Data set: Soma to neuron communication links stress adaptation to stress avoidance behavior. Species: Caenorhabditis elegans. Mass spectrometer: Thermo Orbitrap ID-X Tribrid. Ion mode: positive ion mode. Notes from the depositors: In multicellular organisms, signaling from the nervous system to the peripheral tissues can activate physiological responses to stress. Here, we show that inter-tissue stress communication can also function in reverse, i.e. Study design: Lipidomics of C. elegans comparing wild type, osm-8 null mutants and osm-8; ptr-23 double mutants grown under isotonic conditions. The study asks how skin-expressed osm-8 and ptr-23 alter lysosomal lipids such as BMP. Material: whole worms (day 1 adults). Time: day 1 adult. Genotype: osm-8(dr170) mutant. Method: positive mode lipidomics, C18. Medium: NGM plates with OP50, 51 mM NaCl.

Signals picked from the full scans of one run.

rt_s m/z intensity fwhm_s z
57 400.3053 2.7e5 21 -
57 379.2703 2.6e5 8 -
57 450.2697 2.4e5 17 -
57 318.2638 2.1e5 23 -
57 265.1909 2.1e5 20 -
57 332.1705 1.8e5 12 -
58 462.2423 7.4e5 9 1
58 288.2533 6.9e5 14 -
58 515.3953 6.7e5 8 -
58 352.2330 6.0e5 11 -
58 279.0933 4.5e5 8 -
58 467.2502 4.4e5 9 -
58 300.2533 4.2e5 20 -
58 341.1958 4.1e5 24 -
58 262.2012 3.6e5 9 -
58 297.2060 3.6e5 31 -
58 299.1853 3.4e5 17 -
58 299.2216 2.5e5 27 -
58 256.8505 2.0e5 12 -
58 357.1893 1.8e5 6 -
58 341.2322 1.7e5 31 -
58 414.3208 1.6e5 14 -
58 428.2275 1.6e5 9 -
58 307.1897 1.2e5 17 -
60 368.3523 8.9e5 8 -
60 269.2111 4.6e5 37 -
60 440.2117 4.3e5 9 -
60 257.2111 3.9e5 11 -
60 339.2530 3.3e5 63 -
60 295.1904 3.0e5 26 -
60 284.1936 1.3e5 11 -
60 254.1832 1.2e5 15 -
62 621.3721 5.6e5 9 -
62 698.3899 5.6e5 14 -
62 281.2110 4.7e5 21 -
62 257.2223 4.6e5 8 -
62 264.1594 3.5e5 8 -
62 325.2374 3.3e5 15 -
62 337.2372 2.7e5 23 -
62 285.2060 2.6e5 18 -
62 372.2379 2.1e5 12 -
62 322.1860 1.9e5 9 -
62 419.3012 1.8e5 8 -
63 838.5422 9.3e5 11 1
63 317.1360 7.1e5 11 -
63 504.3481 5.8e5 14 2
63 434.3121 5.6e5 11 -
63 287.1753 5.4e5 9 -
63 295.1540 4.8e5 17 -
63 328.2847 4.3e5 6 -
63 701.3794 4.0e5 9 -
63 366.2487 3.5e5 15 -
63 266.1500 3.3e5 9 -
63 370.2951 2.8e5 17 -
63 309.2061 2.6e5 70 -
63 339.2164 2.5e5 15 -
63 398.3266 2.4e5 41 -
63 699.4070 2.3e5 14 -
63 355.2479 2.0e5 14 -
65 398.2410 8.1e5 9 -
65 452.2258 6.7e5 9 -
65 340.2118 6.4e5 9 -
65 456.7929 4.7e5 8 -
65 295.2268 4.7e5 66 -
65 449.3483 3.6e5 8 -
65 290.2115 3.0e5 20 -
65 301.1646 3.0e5 17 -
65 515.3199 3.0e5 20 -
65 633.2993 2.9e5 8 -
65 308.2948 2.4e5 6 -
65 289.1911 2.2e5 9 -
66 731.3403 4.9e5 11 -
66 435.3332 4.4e5 11 -
66 533.1477 3.6e5 20 -
66 612.3907 3.3e5 6 -
66 325.2010 3.1e5 76 -
66 299.1213 2.6e5 8 -
66 350.2174 2.6e5 21 -
66 374.2621 2.4e5 9 -
66 525.2309 2.1e5 9 -
66 263.1278 2.0e5 18 -
66 1007.6886 1.4e5 9 -
68 340.2483 6.7e5 6 -
68 319.1475 6.4e5 9 -
68 502.2649 5.9e5 17 -
68 460.2896 5.4e5 18 -
68 520.2754 4.5e5 8 -
68 818.3594 4.0e5 9 -
68 353.2685 3.0e5 27 -
68 518.3391 2.9e5 14 -
68 356.2432 2.9e5 18 -
69 453.2093 6.0e5 11 -
69 358.2224 4.9e5 14 -
69 384.3111 3.9e5 15 -
69 335.2581 2.5e5 46 -
71 531.1525 9.3e5 15 1
71 415.1793 6.4e5 11 -
71 432.2618 6.4e5 14 -
71 416.1964 6.1e5 15 -
71 356.2796 5.7e5 8 -
71 472.2691 5.0e5 12 -
71 446.2380 4.1e5 11 -
71 415.1665 3.9e5 11 -
71 476.2852 3.6e5 14 -
71 416.2644 3.2e5 59 -
71 473.2752 3.1e5 9 -
71 455.1656 2.7e5 12 -
71 926.5950 2.6e5 14 -
71 349.2737 1.6e5 26 -
72 545.3222 9.2e5 21 1
72 279.1226 7.6e5 12 -
72 277.1069 6.8e5 12 -
72 439.1990 6.5e5 17 -
72 435.1985 6.1e5 14 -
72 463.8012 5.8e5 15 -
72 530.3438 5.2e5 8 -
72 664.3232 5.1e5 8 -
72 476.2645 4.3e5 11 -
72 869.3760 3.6e5 15 -
72 414.9840 3.5e5 14 -
72 415.4384 3.4e5 15 -
72 431.2062 3.2e5 18 -
72 437.2035 2.6e5 17 -
72 437.1821 2.1e5 11 -
72 494.2873 2.0e5 9 -
72 298.2456 1.8e5 23 -
74 268.2271 5.3e5 11 -
74 458.2751 4.7e5 14 -
74 513.1797 3.5e5 15 -
74 279.2318 3.3e5 35 -
74 945.3572 3.2e5 14 -
74 297.1331 3.1e5 24 -
74 313.2374 2.6e5 67 -
75 334.2377 8.0e5 8 -
75 283.1903 6.5e5 14 -
75 757.4483 4.3e5 12 -
75 912.5789 2.5e5 17 -
75 400.2695 1.6e5 53 -
77 293.2475 3.0e5 26 -
77 548.3747 2.7e5 29 -
77 344.2796 1.4e5 38 -
78 283.2268 3.9e5 27 -
78 321.2425 3.7e5 20 -
78 283.1542 2.7e5 219 -
78 289.2162 2.1e5 11 -
78 402.2850 2.0e5 46 -
78 285.2060 1.6e5 12 -
78 369.2635 1.6e5 34 -
78 271.1905 1.5e5 149 -
78 458.3113 1.3e5 49 -
78 316.2483 1.2e5 47 -
78 371.2427 1.1e5 11 -
78 293.1750 1.1e5 58 -
78 444.3318 1.1e5 40 -
78 441.2796 9.9e4 8 -
78 454.3527 9.3e4 40 -
80 307.2268 4.3e5 12 -
80 270.2428 3.0e5 8 -
80 330.2276 2.5e5 43 -
80 255.1230 2.4e5 50 -
80 404.2194 2.2e5 9 -
80 409.1749 2.1e5 8 -
80 288.2534 2.0e5 26 -
80 344.2432 1.9e5 44 -
80 426.3580 1.6e5 40 -
80 413.1960 1.5e5 18 -
80 374.2903 1.4e5 46 -
80 402.3215 1.2e5 44 -
80 309.1698 9.6e4 12 -
80 307.1903 9.4e4 27 -
81 743.4327 6.6e5 8 1
81 513.8093 3.2e5 17 -
81 504.2801 2.8e5 9 -
81 430.2700 2.6e5 9 -
81 1026.6110 1.9e5 15 -
81 307.2480 1.6e5 6 -
81 322.1801 1.3e5 6 -
81 323.1850 1.3e5 52 -
81 381.2999 1.3e5 96 -
81 420.2230 1.1e5 146 -
81 327.2068 1.0e5 12 -
81 412.3061 9.7e4 21 -
81 454.3891 9.6e4 46 -
83 611.3902 2.5e5 11 -
83 272.1494 2.1e5 53 -
83 328.2119 2.1e5 18 -
83 311.1856 1.8e5 55 -
83 266.2115 1.8e5 11 -
83 409.3314 1.8e5 23 -
83 372.2745 1.8e5 47 -
83 271.1542 1.7e5 61 -
83 724.4126 1.5e5 6 -
83 360.2746 1.4e5 37 -
83 353.2317 1.3e5 142 -
83 354.3004 1.3e5 38 -
83 642.4408 1.2e5 8 -
83 292.2272 1.2e5 12 -
83 920.4427 9.7e4 9 -
84 265.2162 4.4e5 18 -
84 325.2374 2.8e5 32 -
84 370.2953 2.5e5 35 -
84 372.2382 2.1e5 46 -
84 474.2491 2.0e5 11 -
84 546.2700 2.0e5 11 -
84 395.3156 1.4e5 46 -
84 547.2729 1.4e5 8 -
84 305.2476 1.3e5 38 -
84 574.3012 1.3e5 6 -
84 379.2841 1.3e5 23 -
84 364.1886 1.3e5 8 -
84 327.2167 1.2e5 172 -
84 636.3601 1.1e5 8 -
84 876.4162 1.0e5 8 -
84 393.2998 9.9e4 50 -
86 334.1861 7.3e5 586 -
86 304.3000 4.7e5 9 -
86 307.2632 4.6e5 21 1
86 297.2425 4.4e5 56 -
86 429.2271 2.9e5 12 -
86 358.2953 1.9e5 21 -
86 426.3216 1.7e5 34 -
86 313.2011 1.2e5 49 -
86 326.2691 1.2e5 17 -
86 518.2751 1.1e5 9 -
86 305.2113 1.1e5 21 -
86 263.1282 9.6e4 20 -
86 350.1810 9.5e4 21 -
87 359.1788 5.9e5 17 1
87 325.2738 3.3e5 46 1
87 434.2749 2.5e5 49 -
87 285.1698 2.1e5 253 -
87 364.1967 1.8e5 58 -
87 466.2926 1.4e5 6 -
87 490.2437 1.4e5 12 -
87 832.3904 1.3e5 9 -
87 788.3643 1.1e5 9 -
87 280.9543 1.1e5 46 -
87 490.2647 1.1e5 134 -
89 1051.7155 7.3e5 12 1
89 625.4424 6.7e5 6 1
89 279.1016 2.8e5 12 -
89 322.1861 2.7e5 55 -
89 368.3161 2.5e5 17 -
89 351.5778 1.6e5 15 -
89 397.1834 1.4e5 120 -
89 292.1756 1.3e5 53 -
89 343.2116 1.3e5 198 -
89 459.2202 1.2e5 111 -
89 926.5952 1.0e5 8 -
89 411.3103 9.7e4 17 -
89 343.2480 9.7e4 17 -
91 354.2851 7.3e5 11 1
91 584.3066 5.6e5 9 1
91 309.2425 4.3e5 35 -
91 561.2307 3.8e5 11 1
91 564.3382 2.6e5 17 -
91 311.2218 2.0e5 32 -
91 626.3537 1.8e5 6 -
91 372.3110 1.5e5 41 -
91 370.3317 1.5e5 43 -
91 368.2281 1.2e5 47 -
91 388.3059 9.9e4 47 -
91 355.2480 9.4e4 23 -
92 311.2581 2.9e5 31 -
92 516.3079 2.8e5 12 -
92 288.2898 2.0e5 11 -
92 356.3160 1.5e5 38 -
92 562.3221 1.3e5 20 -
92 496.3024 1.3e5 12 -
92 455.2254 1.2e5 119 -
92 597.3020 1.2e5 12 -
92 489.2298 1.0e5 11 -
92 271.1149 1.0e5 85 -
94 253.2163 2.4e5 40 -
94 613.4064 2.1e5 9 -
94 444.2589 1.6e5 34 -
94 450.3062 1.4e5 47 -
94 506.2580 1.2e5 18 -
94 650.3657 1.1e5 14 -
94 439.2303 1.1e5 94 -
94 482.2962 1.1e5 46 -
95 408.2593 4.0e5 44 -
95 334.2226 3.4e5 49 -
95 304.1755 3.0e5 154 -
95 478.3012 2.3e5 49 -
95 257.1384 2.2e5 59 -
95 446.3112 1.9e5 46 -
95 376.1968 1.8e5 292 -
95 534.2894 1.6e5 15 -
95 369.2270 1.5e5 53 -
95 522.3274 1.5e5 43 -
95 329.1961 1.5e5 49 -
95 346.1861 1.5e5 47 -
95 523.3128 1.4e5 11 -
95 386.3266 1.3e5 41 -
95 320.1705 1.2e5 135 -
95 288.2170 1.1e5 38 -
95 414.2851 1.0e5 46 -
95 267.1201 9.6e4 119 -
95 427.2303 9.5e4 109 -
97 251.2006 7.4e5 14 1
97 491.2876 1.9e5 17 -
97 309.2789 1.5e5 31 -
97 456.3685 1.4e5 44 -
97 436.2905 1.1e5 30 -
98 641.4374 3.8e5 12 1
98 300.1806 2.6e5 50 -
98 348.2382 2.6e5 50 -
98 388.2695 2.4e5 52 -
98 361.1953 2.4e5 21 -
98 576.3695 2.1e5 21 2
98 516.2430 2.0e5 14 -
98 443.2253 1.5e5 138 -
98 295.1152 1.5e5 46 -
98 441.2096 1.4e5 129 -
98 396.2228 1.4e5 53 -
98 283.1150 1.3e5 40 -
98 399.1994 1.2e5 49 -
98 273.1334 1.2e5 41 -
98 460.3270 1.1e5 41 -
98 319.2631 1.1e5 8 -
98 442.3160 1.0e5 35 -
98 520.3475 9.9e4 43 -
98 308.2068 9.5e4 40 -
100 266.1501 7.1e5 12 1
100 267.1592 2.7e5 146 -
100 374.2538 2.7e5 50 -
100 352.2331 2.6e5 46 -
100 559.3008 2.3e5 17 1
100 711.4070 2.2e5 15 1
100 510.2699 2.2e5 11 -
100 474.3063 1.9e5 41 -
100 321.2789 1.8e5 20 -
100 290.1963 1.8e5 49 -
100 327.1415 1.7e5 56 -
100 430.2800 1.6e5 46 -
100 518.3324 1.2e5 26 -
100 499.2516 1.1e5 116 -
100 502.3374 1.0e5 52 -
100 268.2273 1.0e5 27 -
100 420.2957 9.4e4 46 -
100 393.2316 9.4e4 116 -
101 554.3325 9.0e5 9 1
101 467.2277 8.2e5 12 1
101 263.0850 5.3e5 12 -
101 390.2488 4.6e5 52 1
101 525.2809 4.4e5 9 1
101 392.2644 3.0e5 46 -
101 696.3875 3.0e5 23 1
101 587.3326 2.5e5 15 1
101 568.3483 2.5e5 9 -
101 446.2749 2.2e5 47 -
101 540.3169 2.2e5 9 -
101 526.3007 2.1e5 8 -
101 438.2699 2.0e5 47 -
101 494.2963 1.9e5 49 -
101 428.3371 1.8e5 44 -
101 458.2933 1.8e5 15 -
101 505.1838 1.8e5 8 -
101 390.2852 1.8e5 41 -
101 315.1804 1.4e5 53 -
101 294.1912 1.4e5 46 -
101 314.1963 1.4e5 47 -
101 508.2753 1.1e5 119 -
101 474.3426 9.4e4 33 -
103 448.2906 3.4e5 49 -
103 442.2583 3.0e5 9 1
103 294.2065 2.8e5 12 -
103 457.2776 2.8e5 12 -
103 629.4274 1.5e5 9 -
103 383.1678 1.5e5 116 -
103 506.3333 1.4e5 43 -
103 450.2335 1.0e5 43 -
103 363.2896 9.3e4 11 -
104 857.4644 3.2e5 15 1
104 414.2270 2.4e5 6 -
104 432.2957 2.3e5 49 -
104 478.2647 1.5e5 52 -
104 366.2486 1.5e5 44 -
104 466.3013 1.5e5 44 -
104 455.1714 1.4e5 11 -
104 260.1493 1.4e5 149 -
104 446.3264 1.3e5 6 -
104 277.1800 1.3e5 34 -
104 399.2376 1.2e5 44 -
104 287.1492 1.2e5 55 -
104 457.2414 1.2e5 108 -
104 438.2334 1.1e5 44 -
104 508.3122 1.0e5 40 -
104 382.3319 1.0e5 29 -
104 365.2370 9.4e4 26 -
106 388.2419 5.4e5 11 -
106 339.2895 3.6e5 29 -
106 306.1912 3.0e5 47 -
106 384.3474 2.5e5 24 -
106 301.1647 2.0e5 52 -
106 251.1283 1.9e5 20 -
106 444.2957 1.5e5 47 -
106 255.2320 1.5e5 23 -
106 327.1803 1.3e5 50 -
